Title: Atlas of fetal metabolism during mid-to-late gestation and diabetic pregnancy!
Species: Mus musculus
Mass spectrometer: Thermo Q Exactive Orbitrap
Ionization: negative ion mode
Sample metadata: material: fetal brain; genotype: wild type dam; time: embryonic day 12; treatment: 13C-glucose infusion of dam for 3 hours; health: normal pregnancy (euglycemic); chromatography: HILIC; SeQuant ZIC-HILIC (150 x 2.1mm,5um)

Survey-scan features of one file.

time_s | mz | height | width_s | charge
619 | 554.1197 | 4.7e4 | 16 | -
619 | 274.9797 | 3.7e4 | 20 | -
619 | 262.9520 | 3.6e4 | 16 | -
619 | 287.9517 | 3.3e4 | 17 | -
619 | 357.0529 | 2.9e4 | 13 | -
619 | 208.9451 | 2.5e4 | 20 | -
619 | 128.9662 | 2.4e4 | 13 | -
619 | 300.0745 | 2.2e4 | 13 | -
619 | 144.0648 | 1.5e4 | 504 | -
619 | 289.9475 | 1.5e4 | 13 | -
619 | 487.9488 | 1.4e4 | 13 | -
619 | 100.0023 | 1.1e4 | 40 | -
622 | 186.9632 | 1.6e5 | 23 | -
622 | 300.0379 | 4.8e4 | 13 | -
622 | 228.9196 | 2.9e4 | 17 | -
622 | 244.9510 | 2.8e4 | 13 | -
622 | 88.9760 | 2.7e4 | 16 | -
622 | 243.4708 | 2.3e4 | 23 | -
622 | 366.9245 | 2.2e4 | 13 | -
622 | 812.2132 | 1.7e4 | 17 | -
622 | 115.0495 | 1.2e4 | 40 | -
625 | 169.9835 | 1.5e5 | 17 | -
625 | 247.0557 | 1.1e5 | 17 | -
625 | 246.0606 | 9.4e4 | 20 | -
625 | 208.9358 | 6.6e4 | 13 | -
625 | 256.9690 | 3.9e4 | 13 | -
625 | 395.0855 | 3.4e4 | 20 | -
625 | 829.0704 | 2.6e4 | 27 | -
625 | 229.0451 | 2.1e4 | 13 | -
625 | 401.0480 | 1.8e4 | 13 | -
625 | 180.9796 | 1.7e4 | 17 | -
625 | 198.0028 | 1.5e4 | 17 | -
629 | 282.9516 | 1.8e5 | 17 | 1
629 | 267.9512 | 1.7e5 | 13 | -
629 | 344.0274 | 9.6e4 | 13 | -
629 | 308.0464 | 8.9e4 | 20 | -
629 | 270.9240 | 8.9e4 | 17 | -
629 | 216.9170 | 8.8e4 | 17 | -
629 | 176.9249 | 7.7e4 | 13 | -
629 | 306.9961 | 7.0e4 | 17 | -
629 | 143.9138 | 5.0e4 | 20 | -
629 | 285.9617 | 4.9e4 | 17 | -
629 | 158.9327 | 4.8e4 | 17 | -
629 | 97.9578 | 4.3e4 | 17 | -
629 | 252.9133 | 4.2e4 | 13 | -
629 | 254.9024 | 4.0e4 | 17 | -
629 | 304.9805 | 3.9e4 | 14 | -
629 | 136.9382 | 3.3e4 | 13 | -
629 | 152.9158 | 2.9e4 | 13 | -
629 | 140.9643 | 2.5e4 | 20 | -
629 | 603.9523 | 2.2e4 | 13 | -
629 | 105.9342 | 1.9e4 | 129 | -
629 | 134.9142 | 1.8e4 | 13 | -
629 | 100.0208 | 1.4e4 | 30 | -
632 | 196.9298 | 1.0e5 | 17 | -
632 | 195.9253 | 1.0e5 | 14 | -
632 | 254.9897 | 6.1e4 | 20 | -
632 | 182.9339 | 5.4e4 | 20 | -
632 | 352.9566 | 5.3e4 | 14 | -
632 | 273.0004 | 4.4e4 | 17 | -
632 | 370.9670 | 4.0e4 | 14 | -
632 | 176.9152 | 3.8e4 | 14 | -
632 | 272.9131 | 3.7e4 | 17 | -
635 | 275.0160 | 4.2e4 | 24 | -
635 | 276.0193 | 1.7e4 | 13 | -
635 | 618.8816 | 1.7e4 | 14 | -
639 | 507.9376 | 1.8e5 | 24 | 1
639 | 253.4658 | 1.2e5 | 20 | 2
639 | 509.9444 | 1.1e5 | 24 | 1
639 | 190.9872 | 1.0e5 | 27 | 1
639 | 254.4689 | 7.9e4 | 20 | 2
639 | 495.4475 | 7.7e4 | 17 | 2
639 | 240.9754 | 7.2e4 | 20 | -
639 | 522.9382 | 6.5e4 | 24 | 1
639 | 273.4633 | 5.0e4 | 20 | 2
639 | 445.0246 | 4.1e4 | 20 | 1
639 | 542.9276 | 4.1e4 | 20 | 1
639 | 392.9015 | 4.0e4 | 20 | -
639 | 406.0025 | 4.0e4 | 20 | -
639 | 586.0577 | 3.8e4 | 14 | -
639 | 624.8857 | 3.5e4 | 20 | -
639 | 553.9172 | 3.0e4 | 20 | -
639 | 505.4554 | 2.9e4 | 17 | -
639 | 447.0313 | 2.9e4 | 24 | -
639 | 736.9289 | 2.8e4 | 13 | -
639 | 515.9212 | 2.7e4 | 17 | -
639 | 230.9621 | 2.3e4 | 24 | -
639 | 463.9969 | 2.1e4 | 27 | -
639 | 560.9349 | 2.0e4 | 13 | -
639 | 359.0002 | 1.8e4 | 20 | -
639 | 501.9315 | 1.8e4 | 13 | -
642 | 493.9429 | 1.7e5 | 20 | 2
642 | 176.0176 | 1.6e5 | 20 | -
642 | 131.0242 | 1.2e5 | 17 | -
642 | 526.9079 | 1.1e5 | 27 | 1
642 | 252.9587 | 1.1e5 | 24 | -
642 | 113.0136 | 1.1e5 | 13 | -
642 | 265.4660 | 8.9e4 | 20 | -
642 | 111.0182 | 7.8e4 | 34 | -
642 | 190.9485 | 7.7e4 | 37 | -
642 | 520.9041 | 7.6e4 | 24 | 1
642 | 191.0064 | 7.3e4 | 27 | -
642 | 290.9662 | 7.3e4 | 20 | -
642 | 177.0212 | 6.3e4 | 17 | -
642 | 191.0362 | 5.1e4 | 20 | -
642 | 158.9233 | 5.0e4 | 27 | -
642 | 323.0267 | 4.7e4 | 20 | -
642 | 505.4302 | 4.5e4 | 20 | -
642 | 114.0171 | 3.2e4 | 27 | -
642 | 547.9327 | 3.1e4 | 17 | -
642 | 506.4324 | 2.9e4 | 20 | -
642 | 542.8862 | 2.8e4 | 24 | -
642 | 136.0135 | 2.7e4 | 17 | -
642 | 408.0095 | 2.6e4 | 13 | -
642 | 184.9529 | 2.5e4 | 30 | -
642 | 507.4366 | 2.3e4 | 17 | -
642 | 354.0594 | 2.0e4 | 17 | -
642 | 377.0106 | 1.7e4 | 33 | -
642 | 735.9258 | 1.5e4 | 13 | 2
642 | 260.8586 | 1.5e4 | 20 | -
642 | 178.0243 | 1.5e4 | 37 | -
642 | 988.8967 | 1.4e4 | 13 | -
642 | 529.9179 | 1.3e4 | 24 | -
642 | 228.2035 | 1.2e4 | 164 | -
645 | 212.9876 | 2.0e5 | 24 | 1
645 | 230.9982 | 1.6e5 | 24 | -
645 | 85.0278 | 1.4e5 | 27 | -
645 | 87.0070 | 1.4e5 | 30 | -
645 | 604.0664 | 6.7e4 | 17 | 1
645 | 602.9001 | 5.6e4 | 27 | 1
645 | 293.9958 | 5.5e4 | 27 | -
645 | 182.9904 | 5.5e4 | 110 | -
645 | 233.0052 | 4.8e4 | 17 | -
645 | 232.0017 | 4.8e4 | 17 | -
645 | 217.0142 | 4.8e4 | 20 | -
645 | 86.0311 | 3.6e4 | 20 | -
645 | 696.9530 | 3.2e4 | 17 | -
645 | 88.0102 | 2.9e4 | 23 | -
645 | 512.9183 | 2.7e4 | 13 | -
645 | 300.9489 | 2.6e4 | 30 | -
645 | 246.9756 | 2.5e4 | 23 | -
645 | 126.9870 | 2.4e4 | 20 | -
645 | 234.9823 | 2.4e4 | 45 | -
645 | 310.9653 | 2.2e4 | 27 | -
645 | 303.4571 | 2.1e4 | 27 | -
645 | 564.9076 | 1.5e4 | 17 | -
645 | 694.0455 | 1.4e4 | 17 | -
645 | 160.0234 | 1.4e4 | 367 | -
645 | 226.9525 | 1.2e4 | 212 | -
649 | 366.0245 | 1.1e5 | 20 | 1
649 | 191.0867 | 1.1e5 | 24 | -
649 | 213.0000 | 9.2e4 | 27 | -
649 | 262.0555 | 8.2e4 | 23 | -
649 | 191.0253 | 8.1e4 | 37 | -
649 | 190.9460 | 7.2e4 | 23 | -
649 | 372.9686 | 6.2e4 | 27 | 1
649 | 192.0304 | 4.2e4 | 27 | -
649 | 191.0004 | 4.0e4 | 24 | -
649 | 252.9802 | 3.7e4 | 27 | -
649 | 372.0447 | 3.4e4 | 13 | -
649 | 191.0323 | 3.4e4 | 34 | -
649 | 232.9961 | 2.8e4 | 20 | -
649 | 310.9767 | 2.8e4 | 37 | -
649 | 369.0346 | 2.8e4 | 17 | -
649 | 192.0920 | 2.6e4 | 20 | -
649 | 214.0034 | 2.6e4 | 23 | -
649 | 193.0958 | 2.3e4 | 23 | -
649 | 215.0073 | 2.2e4 | 24 | -
649 | 182.5080 | 2.1e4 | 20 | -
649 | 610.0869 | 2.1e4 | 17 | -
649 | 371.9723 | 1.4e4 | 27 | -
649 | 141.0903 | 1.4e4 | 300 | -
652 | 191.0888 | 9.4e4 | 37 | -
652 | 169.4909 | 2.6e4 | 17 | -
652 | 191.0405 | 2.2e4 | 27 | -
652 | 244.0450 | 1.9e4 | 17 | -
652 | 154.9639 | 1.5e4 | 13 | -
652 | 308.9767 | 1.1e4 | 30 | -
655 | 345.0071 | 1.9e5 | 27 | -
655 | 341.9969 | 1.8e5 | 27 | 1
655 | 168.9892 | 6.4e4 | 27 | -
655 | 493.4506 | 4.5e4 | 17 | -
655 | 209.0080 | 3.2e4 | 17 | -
655 | 139.9971 | 2.6e4 | 17 | -
655 | 170.4940 | 2.1e4 | 24 | -
655 | 169.9925 | 2.1e4 | 20 | -
655 | 366.9889 | 1.8e4 | 27 | -
655 | 105.0176 | 1.1e4 | 407 | -
655 | 95.0234 | 1.1e4 | 90 | -
659 | 264.9740 | 1.2e5 | 27 | 2
659 | 402.0088 | 1.1e5 | 24 | -
659 | 260.4737 | 1.0e5 | 27 | 2
659 | 175.0231 | 9.5e4 | 20 | -
659 | 183.0027 | 6.0e4 | 20 | -
659 | 360.9689 | 5.8e4 | 59 | 1
659 | 252.4672 | 5.6e4 | 24 | -
659 | 139.0132 | 5.5e4 | 20 | -
659 | 525.9236 | 5.2e4 | 27 | 1
659 | 484.9840 | 3.9e4 | 24 | 1
659 | 521.9540 | 3.8e4 | 24 | -
